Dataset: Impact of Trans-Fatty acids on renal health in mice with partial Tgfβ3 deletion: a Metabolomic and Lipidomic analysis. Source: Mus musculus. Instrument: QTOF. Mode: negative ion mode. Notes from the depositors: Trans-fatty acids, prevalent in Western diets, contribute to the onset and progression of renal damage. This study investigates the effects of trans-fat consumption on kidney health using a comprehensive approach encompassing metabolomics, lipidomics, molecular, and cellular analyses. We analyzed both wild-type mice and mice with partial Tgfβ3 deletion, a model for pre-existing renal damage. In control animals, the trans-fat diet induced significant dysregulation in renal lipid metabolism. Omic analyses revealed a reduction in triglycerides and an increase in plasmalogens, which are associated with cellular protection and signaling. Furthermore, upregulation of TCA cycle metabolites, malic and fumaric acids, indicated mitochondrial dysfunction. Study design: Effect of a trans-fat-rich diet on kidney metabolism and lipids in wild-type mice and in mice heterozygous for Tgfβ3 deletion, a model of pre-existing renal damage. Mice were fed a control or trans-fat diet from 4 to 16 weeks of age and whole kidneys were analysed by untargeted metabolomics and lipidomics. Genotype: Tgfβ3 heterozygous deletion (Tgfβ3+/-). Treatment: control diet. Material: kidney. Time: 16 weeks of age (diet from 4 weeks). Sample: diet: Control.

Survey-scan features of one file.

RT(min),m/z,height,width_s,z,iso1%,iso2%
0.61,217.861,1.3e4,5,-,-,-
0.61,336.860,1.3e4,4,-,-,-
0.61,173.871,9.5e3,5,-,-,-
0.61,304.910,8.2e3,4,-,-,-
0.61,129.881,6.7e3,4,-,-,-
0.61,335.862,5.3e3,4,-,-,-
0.61,174.878,5.0e3,4,-,-,-
0.61,320.887,4.6e3,4,-,-,-
0.61,453.788,4.3e3,4,-,-,-
0.63,102.949,5.3e4,5,1,4,-
0.63,146.939,4.9e4,5,1,4,-
0.63,190.929,2.9e4,6,1,7,7
0.63,458.002,2.0e4,6,1,33,21
0.63,384.984,1.7e4,5,-,-,-
0.63,158.979,1.6e4,6,-,-,-
0.63,58.959,1.6e4,5,-,-,-
0.63,101.941,1.4e4,6,-,-,-
0.63,338.985,1.4e4,5,1,35,19
0.63,307.856,1.4e4,5,1,11,-
0.63,294.995,1.2e4,5,-,-,-
0.63,114.989,1.1e4,6,1,17,-
0.63,352.855,9.5e3,5,-,-,-
0.63,101.950,9.4e3,5,-,-,-
0.63,606.039,5.8e3,6,1,38,28
0.63,218.869,4.9e3,4,-,-,-
0.63,381.987,4.6e3,5,-,-,-
0.65,532.021,1.2e4,6,1,40,24
0.65,145.935,9.2e3,5,-,-,-
0.65,102.934,7.4e3,5,-,-,-
0.65,189.932,5.5e3,5,-,-,-
0.65,221.947,4.6e3,5,-,-,-
0.66,235.926,8.9e3,5,-,-,-
0.68,112.986,2.0e5,4,1,3,-
0.68,248.960,5.2e4,3,-,-,-
0.68,264.934,2.3e4,4,-,-,-
0.70,134.047,2.2e5,3,-,-,-
0.70,168.028,9.3e4,3,-,-,-
0.70,266.089,2.1e4,3,-,-,-
0.70,184.001,2.1e4,3,-,-,-
0.70,88.040,8.6e3,7,-,-,-
0.70,154.062,7.7e3,4,-,-,-
0.70,180.066,5.2e3,5,-,-,-
0.71,146.046,7.9e4,6,1,5,-
0.71,102.056,5.7e4,5,1,5,-
0.71,396.127,2.7e4,4,1,18,10
0.71,179.055,9.9e3,7,-,-,-
0.71,315.024,9.2e3,3,-,-,-
0.71,225.986,8.7e3,3,-,-,-
0.71,145.062,8.2e3,4,-,-,-
0.71,330.995,7.8e3,5,-,-,-
0.71,241.960,6.2e3,3,-,-,-
0.71,309.016,5.5e3,4,-,-,-
0.71,92.025,5.2e3,9,-,-,-
0.71,309.096,5.2e3,4,-,-,-
0.71,100.040,5.2e3,4,-,-,-
0.71,101.024,5.0e3,6,-,-,-
0.71,93.045,4.8e3,3,-,-,-
0.71,378.083,4.7e3,6,-,-,-
0.73,124.008,1.1e6,5,1,3,4
0.73,267.074,1.9e5,5,1,10,2
0.73,271.004,6.9e4,5,1,9,9
0.73,135.031,5.8e4,6,1,6,-
0.73,243.062,3.8e4,5,-,-,-
0.73,181.965,3.0e4,5,-,-,-
0.73,286.978,2.7e4,5,1,7,14
0.73,302.066,2.2e4,4,-,-,-
0.73,132.030,1.9e4,8,-,-,-
0.73,377.085,1.6e4,5,-,-,-
0.73,293.042,1.5e4,4,-,-,-
0.73,92.928,1.4e4,5,-,-,-
0.73,139.984,1.3e4,5,-,-,-
0.73,113.024,1.3e4,5,-,-,-
0.73,282.084,1.3e4,6,-,-,-
0.73,279.038,1.2e4,4,-,-,-
0.73,183.963,1.1e4,5,-,-,-
0.73,111.019,1.0e4,6,-,-,-
0.73,94.925,1.0e4,6,-,-,-
0.73,325.032,9.5e3,5,-,-,-
0.73,178.018,8.9e3,5,-,-,-
0.73,304.063,7.8e3,4,-,-,-
0.73,110.024,7.4e3,5,-,-,-
0.73,414.070,7.0e3,5,-,-,-
0.73,95.934,6.4e3,5,-,-,-
0.73,106.981,5.9e3,6,-,-,-
0.73,250.994,5.8e3,4,-,-,-
0.73,379.084,5.5e3,5,-,-,-
0.73,356.099,5.0e3,12,-,-,-
0.73,59.014,4.9e3,5,-,-,-
0.73,361.045,4.5e3,5,-,-,-
0.75,160.842,1.0e6,5,-,-,-
0.75,162.839,9.0e5,5,-,-,-
0.75,197.808,6.2e5,5,-,-,-
0.75,195.811,5.0e5,5,-,-,-
0.75,199.805,2.9e5,5,-,-,-
0.75,164.836,2.9e5,5,-,-,-
0.75,201.802,5.9e4,5,-,-,-
0.75,193.035,4.8e4,6,1,7,-
0.75,151.026,4.7e4,5,1,7,-
0.75,158.846,4.7e4,6,-,-,-
0.75,214.048,4.1e4,7,-,-,-
0.75,166.833,2.6e4,6,-,-,-
0.75,193.815,2.4e4,4,-,-,-
0.75,161.842,1.9e4,6,-,-,-
0.75,163.839,1.7e4,6,-,-,-
0.75,108.020,1.5e4,6,-,-,-
0.75,198.808,1.2e4,5,-,-,-
0.75,140.011,7.7e3,8,-,-,-
0.75,383.110,6.7e3,5,-,-,-
0.75,165.836,6.4e3,4,-,-,-
0.75,466.124,6.1e3,4,-,-,-
0.75,507.068,5.8e3,5,-,-,-
0.75,485.086,5.2e3,5,-,-,-
0.75,146.081,5.2e3,7,-,-,-
0.75,528.107,4.9e3,5,-,-,-
0.75,249.021,4.9e3,4,-,-,-
0.75,203.799,4.8e3,4,-,-,-
0.75,108.901,4.5e3,6,-,-,-
0.76,360.072,7.6e4,8,1,15,3
0.76,381.111,7.1e4,6,-,-,-
0.76,337.044,5.7e4,7,1,11,2
0.76,128.035,4.7e4,7,1,7,-
0.76,218.103,2.2e4,6,-,-,-
0.76,195.051,1.7e4,11,-,-,-
0.76,245.043,8.4e3,9,-,-,-
0.76,332.018,8.1e3,5,-,-,-
0.76,340.034,7.9e3,6,-,-,-
0.76,420.034,7.2e3,6,-,-,-
0.76,171.006,5.8e3,15,-,-,-
0.76,115.003,4.6e3,8,-,-,-
0.76,242.981,4.5e3,7,-,-,-
0.78,242.080,2.9e5,10,1,8,2
0.78,185.022,1.7e5,7,1,5,-
0.78,125.873,1.4e5,7,1,3,70
0.78,292.072,2.7e4,6,1,11,33
0.78,152.996,2.2e4,9,-,-,-
0.78,168.043,2.1e4,9,-,-,-
0.78,129.867,1.4e4,7,-,-,-
0.78,123.878,8.9e3,7,-,-,-
0.78,347.992,4.4e3,7,-,-,-
0.80,273.038,2.4e5,8,1,8,2
0.80,110.985,7.7e4,8,1,1,-
0.80,78.959,2.2e4,8,-,-,-
0.80,442.125,2.0e4,6,1,14,-
0.80,273.910,1.4e4,5,-,-,-
0.80,200.881,1.4e4,5,-,-,-
0.80,185.875,9.5e3,5,1,20,56
0.80,530.141,9.0e3,8,1,16,-
0.80,309.887,8.9e3,5,-,-,-
0.80,311.884,7.5e3,5,-,-,-
0.80,141.868,6.8e3,6,-,-,-
0.80,202.878,5.0e3,6,-,-,-
0.80,275.908,4.7e3,5,-,-,-
0.80,288.876,4.7e3,6,-,-,-
0.81,955.972,2.1e4,11,1,20,35
0.81,346.127,1.5e4,7,1,16,-
0.81,187.041,1.3e4,7,-,-,-
0.81,241.011,7.5e3,10,-,-,-
0.81,157.845,7.1e3,4,-,-,-
0.81,115.020,6.4e3,7,-,-,-
0.81,303.921,5.6e3,8,-,-,-
0.81,159.842,5.2e3,7,-,-,-
0.81,187.098,4.6e3,6,-,-,-
0.83,119.036,7.1e3,16,-,-,-
0.83,186.043,4.3e3,5,-,-,-
0.85,89.025,2.7e4,9,1,6,-
0.85,121.029,6.3e3,12,-,-,-
0.85,230.986,5.5e3,21,-,-,-
0.85,744.953,4.8e3,246,1,20,-
0.86,302.101,5.1e4,12,1,13,2
0.86,376.191,5.4e3,4,-,-,-
0.88,514.286,1.2e5,6,1,28,7
0.88,317.082,4.8e3,12,1,26,-
0.88,93.035,4.4e3,11,-,-,-
0.90,213.056,9.1e3,10,-,-,-
0.90,280.983,8.3e3,19,-,-,-
0.91,126.996,5.5e4,5,1,7,30
0.91,211.002,6.4e3,21,-,-,-
0.95,330.980,8.5e3,26,1,14,-
0.96,368.089,7.9e3,10,1,13,-
0.98,300.049,6.6e3,23,1,14,-
0.98,347.093,6.1e3,14,-,-,-
0.98,409.108,6.1e3,14,-,-,-
1.00,354.072,4.6e3,14,1,13,-
1.03,498.289,4.6e3,9,1,40,-
1.05,293.178,8.7e3,8,1,18,-
1.05,430.974,5.7e3,230,1,16,-
1.06,243.028,5.5e3,29,-,-,-
1.10,96.969,2.3e4,15,-,-,-
1.10,269.123,7.0e3,7,1,17,12
1.15,289.087,8.7e3,15,-,-,-
1.20,311.223,8.8e3,10,1,20,-
1.21,283.138,4.7e3,7,1,20,-
1.33,315.254,5.4e3,6,1,28,-
1.38,417.229,7.8e3,6,1,23,-
1.38,385.223,6.1e3,5,1,29,-
1.43,265.149,1.8e5,5,1,12,4
1.43,96.961,3.3e4,212,-,-,-
1.51,297.153,2.8e4,7,1,18,5
1.61,309.175,7.2e4,6,1,16,-
1.65,295.228,1.2e4,6,1,21,-
